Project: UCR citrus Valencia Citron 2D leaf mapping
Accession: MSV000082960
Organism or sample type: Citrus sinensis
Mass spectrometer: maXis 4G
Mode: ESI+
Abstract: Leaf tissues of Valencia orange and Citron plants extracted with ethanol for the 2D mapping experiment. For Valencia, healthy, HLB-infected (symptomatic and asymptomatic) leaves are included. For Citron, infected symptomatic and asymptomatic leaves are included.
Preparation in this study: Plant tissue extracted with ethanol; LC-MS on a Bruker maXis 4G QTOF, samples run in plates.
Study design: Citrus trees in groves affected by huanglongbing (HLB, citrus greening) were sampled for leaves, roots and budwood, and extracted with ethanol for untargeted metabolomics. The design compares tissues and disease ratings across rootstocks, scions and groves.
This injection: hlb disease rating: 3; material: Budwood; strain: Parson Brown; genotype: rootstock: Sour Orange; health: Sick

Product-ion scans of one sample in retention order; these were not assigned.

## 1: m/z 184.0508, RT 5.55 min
<peaks>
182.052:34.0%
179.045:36.7%
170.041:100.0%
161.035:86.0%
159.969:14.2%
156.138:10.5%
155.087:17.7%
142.048:15.2%
141.953:11.5%
133.041:12.7%
</peaks>

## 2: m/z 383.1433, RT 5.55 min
<peaks>
383.145:80.3%
380.104:39.9%
372.109:24.5%
371.103:100.0%
362.096:24.3%
303.052:29.6%
275.072:27.1%
266.070:70.6%
229.084:29.6%
175.036:15.5%
</peaks>

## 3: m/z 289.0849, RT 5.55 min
<peaks>
287.084:4.8%
285.039:5.9%
275.073:100.0%
267.075:7.1%
266.070:99.5%
257.059:18.6%
251.063:18.1%
229.083:16.9%
175.038:5.4%
161.035:7.1%
</peaks>

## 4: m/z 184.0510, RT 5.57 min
<peaks>
184.049:18.3%
182.051:21.8%
179.047:31.4%
173.044:9.6%
170.038:100.0%
161.035:76.3%
159.966:10.8%
152.028:14.3%
141.955:10.6%
128.062:11.0%
</peaks>

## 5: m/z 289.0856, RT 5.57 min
<peaks>
287.084:7.4%
285.042:7.9%
275.073:100.0%
269.076:7.7%
266.070:78.8%
257.064:23.7%
251.067:14.6%
229.086:26.5%
175.037:10.4%
170.041:9.7%
</peaks>

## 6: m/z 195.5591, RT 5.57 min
<peaks>
193.057:65.7%
184.052:22.8%
182.050:24.3%
179.046:34.5%
173.043:8.0%
170.041:100.0%
161.035:63.3%
155.087:12.0%
152.030:19.9%
142.044:7.0%
</peaks>

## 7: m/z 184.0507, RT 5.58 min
<peaks>
182.052:5.8%
179.780:6.8%
179.044:29.5%
170.985:6.2%
170.041:100.0%
161.036:27.4%
142.986:13.8%
133.039:15.1%
126.018:7.4%
115.057:5.6%
</peaks>

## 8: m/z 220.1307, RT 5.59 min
<peaks>
201.161:51.1%
200.917:8.0%
173.133:10.0%
172.037:7.8%
153.072:10.2%
152.069:100.0%
136.067:13.0%
135.067:17.0%
114.970:6.3%
90.975:13.5%
</peaks>

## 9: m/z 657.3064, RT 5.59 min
<peaks>
657.309:100.0%
453.214:9.7%
431.235:4.1%
428.653:3.0%
428.143:2.9%
414.191:3.6%
413.178:10.3%
251.064:2.7%
245.140:5.1%
227.087:2.8%
</peaks>

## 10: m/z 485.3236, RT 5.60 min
<peaks>
485.329:100.0%
468.315:29.0%
467.311:70.7%
467.240:50.7%
449.307:29.0%
413.272:75.5%
405.244:42.1%
395.259:32.4%
377.243:32.1%
359.232:32.8%
</peaks>

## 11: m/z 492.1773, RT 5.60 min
<peaks>
490.229:27.0%
489.220:53.4%
445.235:20.7%
401.241:8.3%
282.108:15.0%
269.074:8.1%
265.097:11.6%
264.099:100.0%
251.069:15.9%
229.088:9.6%
</peaks>

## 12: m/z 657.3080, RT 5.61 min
<peaks>
657.310:100.0%
544.116:2.5%
453.212:6.5%
414.187:3.5%
413.175:16.7%
412.966:2.7%
329.139:3.5%
267.121:3.0%
245.139:3.8%
187.093:5.3%
</peaks>

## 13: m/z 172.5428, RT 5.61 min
<peaks>
170.038:39.5%
162.044:17.9%
161.034:68.9%
152.032:14.7%
150.014:100.0%
147.038:22.1%
143.023:17.4%
142.999:17.9%
131.997:35.3%
131.014:13.2%
</peaks>

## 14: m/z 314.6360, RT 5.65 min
<peaks>
271.108:17.1%
262.103:19.7%
249.111:64.0%
240.107:100.0%
230.095:10.8%
228.085:10.1%
227.108:12.4%
218.115:11.7%
206.077:25.7%
149.059:14.4%
</peaks>

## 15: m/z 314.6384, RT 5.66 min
<peaks>
271.108:43.7%
262.108:15.6%
257.079:18.5%
249.110:44.7%
240.108:100.0%
228.091:14.6%
226.106:14.6%
215.034:20.2%
206.078:40.3%
149.058:13.3%
</peaks>

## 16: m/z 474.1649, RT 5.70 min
<peaks>
380.111:5.9%
371.105:9.8%
360.111:8.2%
298.071:4.1%
269.077:8.5%
266.070:10.1%
251.065:32.9%
247.089:10.2%
246.085:100.0%
229.082:8.3%
</peaks>

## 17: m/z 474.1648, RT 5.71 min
<peaks>
380.115:17.2%
371.103:19.1%
360.113:24.4%
275.074:12.8%
269.074:13.5%
266.070:32.3%
251.067:21.8%
247.090:26.0%
246.087:100.0%
229.085:37.8%
</peaks>

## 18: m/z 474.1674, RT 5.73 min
<peaks>
380.113:31.7%
371.105:48.0%
360.102:25.2%
285.040:35.8%
275.075:32.1%
266.069:51.2%
247.094:25.6%
246.089:100.0%
229.085:43.1%
213.053:22.4%
</peaks>

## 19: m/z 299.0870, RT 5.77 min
<peaks>
299.091:51.3%
290.080:69.2%
287.076:67.5%
281.081:100.0%
280.082:54.7%
278.145:43.6%
243.062:47.9%
199.110:56.4%
170.075:61.5%
157.063:46.1%
</peaks>

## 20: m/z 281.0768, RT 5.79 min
<peaks>
281.076:100.0%
280.976:0.7%
</peaks>

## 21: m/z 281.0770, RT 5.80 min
<peaks>
281.077:100.0%
280.921:0.5%
</peaks>

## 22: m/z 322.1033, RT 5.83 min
<peaks>
299.088:25.7%
282.082:14.1%
281.076:100.0%
272.075:3.2%
220.174:8.3%
219.173:58.3%
201.163:5.9%
175.033:3.3%
159.115:9.6%
123.114:8.1%
</peaks>

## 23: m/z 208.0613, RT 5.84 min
<peaks>
208.061:100.0%
194.053:20.1%
192.991:17.6%
188.050:18.1%
185.047:68.8%
184.979:19.6%
167.011:31.7%
143.998:29.2%
125.983:36.2%
84.958:27.1%
</peaks>

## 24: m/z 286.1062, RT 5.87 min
<peaks>
286.106:100.0%
275.076:72.2%
271.080:35.0%
266.152:22.9%
266.068:51.6%
257.062:28.4%
256.058:97.7%
229.088:23.9%
228.065:39.6%
196.114:37.9%
</peaks>

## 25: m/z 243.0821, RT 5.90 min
<peaks>
232.077:8.9%
229.077:10.3%
227.067:62.4%
203.069:7.1%
175.038:100.0%
159.045:9.7%
147.041:19.2%
115.999:15.6%
97.989:9.2%
85.063:12.9%
</peaks>

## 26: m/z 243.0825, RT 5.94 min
<peaks>
229.080:9.2%
227.068:55.5%
217.083:35.6%
215.072:11.6%
203.080:8.7%
187.040:9.4%
175.039:100.0%
171.031:9.7%
143.090:13.8%
113.963:8.5%
</peaks>

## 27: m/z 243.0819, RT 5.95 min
<peaks>
241.077:29.2%
227.069:30.7%
217.084:22.6%
215.072:21.7%
210.064:29.2%
203.064:23.6%
188.065:23.6%
176.041:20.3%
175.036:100.0%
171.084:20.3%
</peaks>

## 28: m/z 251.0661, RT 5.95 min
<peaks>
251.069:100.0%
249.189:14.5%
249.133:14.5%
239.019:13.5%
234.953:12.6%
229.983:11.6%
218.066:31.9%
204.059:11.6%
200.052:21.7%
191.949:15.5%
</peaks>

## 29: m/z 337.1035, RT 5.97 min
<peaks>
337.101:100.0%
335.139:9.2%
315.893:8.1%
294.931:8.7%
269.873:8.7%
235.096:10.1%
233.061:7.8%
229.087:9.2%
213.102:9.5%
200.156:10.7%
</peaks>

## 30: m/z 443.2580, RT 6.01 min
<peaks>
349.178:11.9%
331.170:17.4%
269.154:6.5%
213.126:33.5%
188.111:7.2%
187.111:100.0%
185.093:10.3%
172.087:7.2%
171.077:12.3%
155.086:11.5%
</peaks>

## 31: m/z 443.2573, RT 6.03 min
<peaks>
443.260:12.4%
425.247:12.2%
349.178:13.6%
331.167:20.8%
305.157:10.9%
214.129:9.4%
213.125:23.5%
187.111:100.0%
172.086:16.5%
155.083:11.8%
</peaks>

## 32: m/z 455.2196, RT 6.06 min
<peaks>
455.223:15.5%
453.171:7.4%
283.136:7.3%
267.100:11.3%
213.124:9.2%
189.049:12.7%
188.111:13.0%
187.111:100.0%
155.082:26.7%
142.074:7.8%
</peaks>

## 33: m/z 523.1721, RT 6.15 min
<peaks>
521.153:5.6%
416.119:4.6%
296.079:8.1%
281.078:21.8%
266.086:13.7%
265.082:100.0%
262.104:6.8%
261.101:12.4%
260.099:10.8%
259.095:10.1%
</peaks>

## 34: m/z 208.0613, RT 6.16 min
<peaks>
208.062:37.4%
194.051:33.4%
185.046:69.1%
184.965:7.8%
176.981:7.4%
176.041:100.0%
167.037:43.7%
162.008:8.8%
161.030:7.1%
147.019:8.6%
</peaks>

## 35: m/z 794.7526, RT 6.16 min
<peaks>
540.172:9.8%
539.166:38.4%
537.165:3.2%
536.661:10.6%
536.159:15.6%
416.119:7.9%
299.088:30.3%
296.080:3.8%
282.081:13.0%
281.077:100.0%
</peaks>

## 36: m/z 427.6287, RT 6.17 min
<peaks>
425.124:30.0%
417.124:11.5%
416.118:100.0%
407.113:20.0%
379.068:17.7%
333.066:17.4%
305.080:14.8%
296.081:57.7%
287.076:29.7%
259.095:30.8%
</peaks>

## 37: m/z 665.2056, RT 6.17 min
<peaks>
536.661:47.9%
536.162:100.0%
425.122:28.0%
417.122:14.1%
416.119:48.3%
407.115:24.7%
333.055:13.6%
287.073:31.6%
281.080:14.7%
259.098:20.5%
</peaks>

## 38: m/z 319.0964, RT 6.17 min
<peaks>
308.088:9.2%
305.085:99.7%
299.084:15.9%
297.082:13.9%
296.079:100.0%
287.074:45.8%
281.077:44.5%
278.068:26.5%
259.097:51.0%
226.064:9.9%
</peaks>

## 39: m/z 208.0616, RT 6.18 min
<peaks>
208.062:96.9%
202.976:22.3%
199.058:23.3%
194.048:27.2%
185.046:81.9%
185.016:18.8%
176.996:14.6%
176.041:100.0%
162.007:18.5%
125.982:14.6%
</peaks>

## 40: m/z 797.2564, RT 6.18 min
<peaks>
540.171:9.1%
539.165:26.9%
322.105:3.6%
300.091:3.9%
299.088:28.0%
282.082:13.6%
281.077:100.0%
</peaks>

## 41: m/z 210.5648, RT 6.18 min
<peaks>
208.062:34.4%
199.054:11.8%
194.053:26.5%
188.049:14.4%
185.049:60.3%
176.040:100.0%
176.016:6.2%
167.034:27.6%
162.044:10.4%
156.024:7.1%
</peaks>

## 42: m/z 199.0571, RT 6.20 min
<peaks>
197.051:13.2%
192.983:37.7%
185.045:69.8%
184.056:24.9%
176.979:16.2%
176.122:15.1%
176.039:70.6%
174.971:100.0%
167.035:14.3%
145.101:17.7%
</peaks>

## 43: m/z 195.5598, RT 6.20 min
<peaks>
193.055:86.8%
191.053:17.0%
184.049:38.2%
179.048:46.5%
174.962:14.6%
170.039:78.5%
161.139:13.5%
161.034:100.0%
152.032:20.5%
90.000:13.5%
</peaks>

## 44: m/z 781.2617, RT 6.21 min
<peaks>
524.178:10.9%
523.162:14.6%
521.156:8.8%
323.093:9.1%
299.087:17.3%
282.089:9.1%
281.077:59.1%
279.062:15.2%
266.086:17.3%
265.083:100.0%
</peaks>

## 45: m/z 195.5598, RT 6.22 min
<peaks>
193.056:86.5%
192.977:14.9%
184.049:29.9%
179.046:100.0%
175.811:11.4%
174.974:40.2%
170.040:82.2%
161.031:36.3%
156.085:11.0%
152.030:26.3%
</peaks>

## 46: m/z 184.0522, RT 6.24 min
<peaks>
182.047:26.5%
179.046:48.3%
170.039:100.0%
169.027:13.3%
161.037:63.5%
160.020:19.9%
159.966:23.7%
141.960:20.4%
141.071:16.6%
133.038:25.1%
</peaks>

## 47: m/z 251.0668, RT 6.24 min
<peaks>
232.931:65.7%
229.991:68.6%
218.063:91.4%
210.942:100.0%
193.971:57.1%
186.038:94.3%
177.089:80.0%
167.914:60.0%
153.021:57.1%
149.097:60.0%
</peaks>

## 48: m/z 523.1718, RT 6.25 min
<peaks>
523.172:100.0%
521.152:7.9%
297.112:22.1%
281.077:25.1%
280.130:42.5%
279.061:17.9%
278.090:14.0%
268.075:7.7%
266.081:10.6%
265.081:62.4%
</peaks>

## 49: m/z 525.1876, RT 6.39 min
<peaks>
523.168:9.7%
477.326:7.1%
415.082:7.1%
340.135:6.9%
281.078:26.7%
280.131:6.8%
268.096:23.8%
267.097:100.0%
265.084:41.7%
189.055:8.2%
</peaks>

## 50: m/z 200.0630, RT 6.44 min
<peaks>
198.050:45.7%
194.988:61.7%
193.960:36.2%
177.978:37.2%
177.047:41.5%
176.985:100.0%
171.109:33.0%
158.968:61.7%
157.063:31.9%
146.074:44.7%
</peaks>

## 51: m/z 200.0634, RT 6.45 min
<peaks>
200.061:25.4%
183.996:13.9%
177.049:100.0%
176.971:13.2%
176.039:28.1%
176.011:21.4%
167.044:11.6%
159.046:12.5%
158.969:11.2%
128.955:13.9%
</peaks>

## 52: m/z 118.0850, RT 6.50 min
<peaks>
118.084:100.0%
106.020:11.3%
</peaks>

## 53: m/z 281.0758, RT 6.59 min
<peaks>
281.076:100.0%
272.069:14.6%
271.108:18.8%
268.896:11.7%
263.122:10.5%
239.096:10.9%
231.053:13.0%
230.044:12.5%
199.075:11.7%
159.120:13.4%
</peaks>

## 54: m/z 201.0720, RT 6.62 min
<peaks>
201.071:42.0%
192.067:10.8%
190.066:17.5%
187.064:51.3%
178.056:100.0%
176.978:14.7%
169.049:9.2%
153.965:5.3%
146.962:5.8%
114.970:6.1%
</peaks>

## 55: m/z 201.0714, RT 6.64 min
<peaks>
201.073:44.3%
192.065:35.6%
187.062:97.7%
187.038:14.1%
178.177:11.9%
178.054:100.0%
169.054:31.4%
145.064:17.8%
141.071:13.4%
129.067:10.3%
</peaks>

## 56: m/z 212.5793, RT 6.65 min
<peaks>
201.077:40.8%
200.054:100.0%
199.069:10.8%
187.059:15.7%
187.039:15.5%
178.055:25.4%
149.060:8.7%
143.993:12.0%
128.952:21.6%
114.971:9.6%
</peaks>

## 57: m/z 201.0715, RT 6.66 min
<peaks>
201.072:46.9%
199.065:4.5%
192.067:15.8%
187.063:48.1%
181.981:4.6%
178.054:100.0%
169.053:9.6%
158.041:6.0%
145.060:4.5%
115.978:5.1%
</peaks>

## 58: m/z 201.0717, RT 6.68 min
<peaks>
201.071:22.3%
187.062:45.0%
186.063:3.6%
181.056:4.5%
179.060:4.3%
178.056:100.0%
169.052:12.9%
160.146:4.5%
154.021:3.6%
97.991:2.8%
</peaks>

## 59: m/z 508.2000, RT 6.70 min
<peaks>
395.653:7.5%
395.151:22.2%
291.105:10.2%
285.109:27.3%
282.103:5.5%
268.102:8.8%
267.098:100.0%
265.080:8.2%
246.120:3.7%
245.116:20.3%
</peaks>

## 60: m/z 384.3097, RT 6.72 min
<peaks>
384.315:54.7%
316.138:9.2%
303.054:12.7%
281.115:10.7%
226.102:9.2%
219.168:9.2%
179.143:13.5%
166.048:9.9%
161.130:100.0%
149.017:12.0%
</peaks>

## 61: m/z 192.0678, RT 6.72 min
<peaks>
190.061:34.0%
187.059:90.3%
186.039:13.9%
178.052:100.0%
177.045:16.0%
170.956:30.6%
170.042:31.9%
163.146:18.1%
150.010:15.3%
117.952:13.2%
</peaks>

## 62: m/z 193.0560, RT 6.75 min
<peaks>
190.066:68.2%
189.058:50.3%
187.062:37.6%
180.062:26.0%
178.218:31.8%
178.060:49.7%
170.040:100.0%
161.038:82.7%
152.038:25.4%
135.044:23.1%
</peaks>

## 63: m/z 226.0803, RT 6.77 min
<peaks>
214.063:51.9%
212.068:45.3%
211.073:47.2%
201.052:50.0%
190.064:63.2%
187.041:46.2%
181.949:45.3%
175.035:100.0%
170.069:44.3%
159.046:63.2%
</peaks>

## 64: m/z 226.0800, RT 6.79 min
<peaks>
214.060:54.9%
213.054:36.1%
212.072:49.2%
211.082:30.3%
203.061:60.6%
183.076:27.9%
175.039:100.0%
173.056:59.0%
159.042:65.6%
147.046:34.4%
</peaks>

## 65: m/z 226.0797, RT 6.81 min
<peaks>
214.945:17.9%
213.050:23.8%
201.051:21.7%
189.047:18.3%
184.968:29.4%
175.037:100.0%
159.045:45.5%
157.062:18.3%
147.039:23.4%
119.051:17.9%
</peaks>

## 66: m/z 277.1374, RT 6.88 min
<peaks>
277.136:100.0%
275.072:15.4%
273.080:13.2%
266.066:20.1%
264.077:14.0%
257.969:10.5%
234.948:14.7%
230.004:14.2%
156.035:18.6%
130.996:10.3%
</peaks>

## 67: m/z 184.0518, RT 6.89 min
<peaks>
179.046:83.9%
178.061:69.9%
175.937:40.9%
170.223:37.6%
170.038:46.2%
161.038:100.0%
159.969:68.8%
157.061:43.0%
141.957:44.1%
125.983:50.5%
</peaks>

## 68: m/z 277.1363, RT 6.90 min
<peaks>
277.139:100.0%
275.071:17.9%
264.077:10.0%
234.950:23.7%
232.930:7.7%
216.975:10.2%
215.107:9.2%
156.033:19.3%
149.012:17.2%
136.004:10.0%
</peaks>

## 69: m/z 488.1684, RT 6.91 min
<peaks>
488.170:100.0%
472.185:8.9%
471.180:30.7%
470.168:16.1%
273.061:6.8%
272.054:54.3%
259.095:12.1%
244.059:50.2%
189.053:16.9%
175.035:5.1%
</peaks>

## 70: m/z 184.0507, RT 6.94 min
<peaks>
182.050:22.2%
179.043:27.2%
177.048:18.4%
170.039:100.0%
169.015:17.1%
161.035:65.8%
160.971:18.4%
152.031:24.0%
141.931:17.7%
133.962:25.3%
</peaks>

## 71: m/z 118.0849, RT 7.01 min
<peaks>
118.085:100.0%
76.931:7.0%
</peaks>

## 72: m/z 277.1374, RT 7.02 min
<peaks>
277.136:100.0%
275.075:15.3%
273.072:18.4%
265.084:9.2%
261.917:8.7%
234.947:11.8%
196.109:10.6%
149.011:12.6%
130.998:11.1%
79.055:9.2%
</peaks>

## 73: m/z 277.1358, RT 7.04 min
<peaks>
277.138:100.0%
273.088:12.1%
264.067:17.0%
234.953:10.8%
211.975:13.4%
175.142:12.3%
167.020:11.6%
165.031:11.3%
149.010:11.6%
115.021:10.5%
</peaks>

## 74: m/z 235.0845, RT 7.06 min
<peaks>
235.081:36.2%
229.996:32.8%
226.082:35.8%
212.070:31.5%
203.062:56.9%
198.978:17.7%
184.082:19.4%
184.036:53.5%
175.030:100.0%
159.113:19.8%
</peaks>

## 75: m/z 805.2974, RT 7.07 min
<peaks>
495.167:3.5%
494.164:25.5%
493.160:100.0%
493.086:2.9%
492.477:2.6%
335.128:2.5%
266.089:2.8%
265.085:11.2%
251.068:3.3%
</peaks>

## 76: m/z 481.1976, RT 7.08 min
<peaks>
481.195:100.0%
433.112:7.6%
415.106:4.2%
398.098:3.8%
273.073:4.1%
266.080:4.2%
265.082:23.8%
251.068:18.0%
229.084:4.2%
140.068:4.1%
</peaks>

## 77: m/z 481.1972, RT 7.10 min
<peaks>
481.197:100.0%
410.874:4.4%
296.170:4.1%
273.037:4.7%
269.077:21.8%
265.082:24.0%
252.071:9.6%
251.204:5.8%
251.066:63.0%
233.961:4.7%
</peaks>

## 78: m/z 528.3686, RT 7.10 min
<peaks>
528.367:100.0%
452.318:4.3%
451.320:4.9%
444.279:4.0%
329.245:4.5%
311.241:5.6%
269.187:6.1%
159.116:4.0%
100.075:4.8%
83.047:5.4%
</peaks>

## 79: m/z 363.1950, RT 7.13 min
<peaks>
363.194:46.1%
337.049:10.4%
333.060:12.9%
264.066:36.0%
261.180:14.1%
244.132:14.4%
243.173:51.4%
233.050:15.9%
163.149:20.6%
143.012:100.0%
</peaks>

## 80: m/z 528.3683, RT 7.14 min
<peaks>
528.365:100.0%
526.153:3.2%
525.166:6.8%
525.129:3.4%
451.307:7.0%
410.755:3.0%
406.060:3.1%
397.273:4.9%
241.083:3.7%
222.947:3.4%
</peaks>

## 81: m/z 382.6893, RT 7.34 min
<peaks>
363.269:32.7%
323.186:100.0%
314.180:97.2%
305.176:31.3%
272.152:33.2%
229.083:30.3%
195.057:42.2%
177.044:37.5%
159.033:31.3%
147.115:33.2%
</peaks>

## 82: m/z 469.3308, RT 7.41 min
<peaks>
469.333:100.0%
451.310:27.5%
433.303:24.7%
411.250:24.4%
386.693:22.4%
381.282:38.3%
377.191:29.5%
229.087:27.1%
119.083:25.8%
107.083:23.0%
</peaks>

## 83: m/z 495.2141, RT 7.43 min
<peaks>
495.216:98.9%
493.155:19.5%
464.928:8.4%
453.179:9.8%
335.200:11.3%
327.036:8.9%
266.086:12.2%
265.082:100.0%
218.993:9.8%
121.104:10.4%
</peaks>

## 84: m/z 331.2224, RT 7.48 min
<peaks>
329.165:21.0%
329.124:29.9%
318.133:17.9%
251.084:19.2%
243.169:100.0%
229.083:33.9%
203.177:23.7%
149.050:20.5%
111.040:61.2%
81.030:39.7%
</peaks>

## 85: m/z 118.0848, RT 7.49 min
<peaks>
118.121:18.4%
118.084:100.0%
117.074:9.2%
</peaks>

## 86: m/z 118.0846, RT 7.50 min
<peaks>
118.085:100.0%
108.013:9.8%
</peaks>

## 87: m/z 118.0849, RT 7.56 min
<peaks>
118.146:9.4%
118.123:12.3%
118.085:100.0%
</peaks>

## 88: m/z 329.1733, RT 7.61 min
<peaks>
329.176:100.0%
327.167:20.2%
308.900:10.1%
297.110:10.6%
273.111:60.0%
239.070:14.1%
217.047:81.1%
189.045:22.4%
187.037:24.7%
159.039:10.1%
</peaks>

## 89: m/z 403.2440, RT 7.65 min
<peaks>
403.246:100.0%
390.084:10.1%
384.206:11.2%
355.038:10.4%
343.331:10.1%
343.227:28.4%
287.079:10.1%
259.165:15.7%
253.819:10.1%
145.102:10.9%
</peaks>

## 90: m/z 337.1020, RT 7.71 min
<peaks>
337.106:100.0%
335.246:11.2%
326.914:10.9%
326.171:9.5%
315.183:16.6%
294.032:8.9%
233.059:10.3%
211.072:9.7%
189.115:10.6%
176.038:10.3%
</peaks>

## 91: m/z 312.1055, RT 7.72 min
<peaks>
271.084:55.9%
257.084:38.1%
244.132:100.0%
243.101:17.4%
229.056:18.6%
215.071:22.0%
211.075:21.2%
189.072:18.2%
188.070:75.0%
134.051:18.2%
</peaks>

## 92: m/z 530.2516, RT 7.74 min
<peaks>
530.247:13.4%
486.201:47.5%
485.195:95.4%
377.103:16.9%
284.136:11.0%
283.129:17.6%
203.070:37.3%
190.058:13.6%
189.054:100.0%
131.049:15.0%
</peaks>

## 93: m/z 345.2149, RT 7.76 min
<peaks>
345.218:100.0%
343.120:4.5%
280.078:7.5%
271.079:5.4%
251.105:7.2%
243.169:10.7%
233.090:29.3%
134.066:3.8%
120.965:23.8%
95.087:3.5%
</peaks>

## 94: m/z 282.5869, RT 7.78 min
<peaks>
280.085:33.3%
272.083:6.6%
271.079:100.0%
263.075:2.8%
262.075:25.0%
211.073:2.8%
210.067:4.1%
209.059:3.0%
189.054:3.5%
177.047:6.6%
</peaks>

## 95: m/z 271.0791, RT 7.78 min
<peaks>
271.079:100.0%
262.073:13.5%
256.054:3.3%
225.088:5.9%
223.044:3.3%
210.067:3.2%
195.071:4.0%
168.045:5.8%
159.043:2.8%
155.082:3.6%
</peaks>

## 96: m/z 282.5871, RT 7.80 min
<peaks>
280.084:40.5%
272.080:7.0%
271.079:100.0%
263.069:2.8%
262.074:27.5%
225.090:3.8%
210.066:3.4%
186.051:3.1%
183.077:3.3%
159.038:2.9%
</peaks>

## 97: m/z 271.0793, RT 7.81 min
<peaks>
271.079:100.0%
269.255:4.3%
262.073:35.5%
261.046:7.8%
226.809:4.4%
215.074:4.9%
208.004:6.0%
189.057:11.2%
168.042:4.3%
93.018:4.5%
</peaks>

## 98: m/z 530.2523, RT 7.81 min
<peaks>
530.253:12.8%
486.200:23.5%
485.195:100.0%
377.101:9.2%
283.131:25.3%
269.116:8.8%
255.098:9.7%
203.069:36.4%
190.056:8.8%
189.053:96.4%
</peaks>

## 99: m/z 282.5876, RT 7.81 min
<peaks>
281.086:6.2%
280.085:27.7%
272.086:7.0%
271.080:100.0%
262.075:25.9%
225.090:2.8%
211.074:3.5%
210.065:5.0%
189.052:5.3%
183.078:3.2%
</peaks>

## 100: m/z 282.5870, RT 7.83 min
<peaks>
280.083:39.5%
272.082:8.5%
271.262:3.2%
271.080:100.0%
262.074:30.6%
190.055:3.3%
189.055:6.0%
182.069:6.3%
177.048:3.2%
159.037:3.7%
</peaks>
